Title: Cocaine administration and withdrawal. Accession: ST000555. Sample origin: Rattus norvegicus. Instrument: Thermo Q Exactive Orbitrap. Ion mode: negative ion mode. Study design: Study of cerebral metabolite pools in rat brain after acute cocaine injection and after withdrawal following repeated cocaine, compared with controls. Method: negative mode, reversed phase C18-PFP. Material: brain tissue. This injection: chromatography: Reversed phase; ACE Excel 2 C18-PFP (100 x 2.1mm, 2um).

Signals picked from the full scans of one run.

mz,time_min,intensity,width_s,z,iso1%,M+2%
380.1,0.54,6.7e3,3,-,-,-
205.0,0.56,3.1e4,2,1,8,-
304.1,0.56,1.0e4,2,-,-,-
191.0,0.56,9.8e3,2,1,15,-
233.0,0.56,8.9e3,2,1,18,-
237.0,0.56,6.9e3,2,-,-,-
404.1,0.56,6.0e3,3,-,-,-
579.0,0.57,1.0e4,3,-,-,-
89.1,0.59,1.7e4,3,-,-,-
552.5,0.59,1.7e4,2,-,-,-
406.9,0.59,6.0e3,2,-,-,-
626.7,0.59,5.8e3,3,-,-,-
85.0,0.59,2.4e4,3,-,-,-
295.0,0.59,1.7e4,4,1,11,-
416.9,0.59,1.3e4,2,-,-,-
421.2,0.59,1.2e4,2,-,-,-
586.5,0.59,9.8e3,2,-,-,-
153.1,0.59,9.0e3,4,-,-,-
319.0,0.60,2.3e4,3,-,-,-
562.6,0.60,1.8e4,2,-,-,-
569.3,0.60,1.7e4,3,-,-,-
461.0,0.60,1.7e4,2,-,-,-
199.1,0.60,1.7e4,3,-,-,-
231.0,0.60,1.5e4,2,-,-,-
243.0,0.60,9.1e3,2,-,-,-
155.0,0.60,6.4e3,4,-,-,-
257.2,0.60,6.0e3,2,-,-,-
605.6,0.60,3.3e4,2,-,-,-
229.1,0.60,3.2e4,3,-,-,-
703.6,0.60,2.5e4,2,-,-,-
326.9,0.60,1.7e4,2,-,-,-
484.8,0.60,1.6e4,3,-,-,-
261.1,0.60,1.4e4,3,-,-,-
692.8,0.60,1.1e4,2,-,-,-
498.7,0.60,8.3e3,2,-,-,-
672.7,0.61,3.6e4,2,-,-,-
714.7,0.61,3.0e4,2,-,-,-
574.8,0.61,2.8e4,2,-,-,-
616.7,0.61,2.3e4,3,1,28,-
812.4,0.61,1.9e4,2,-,-,-
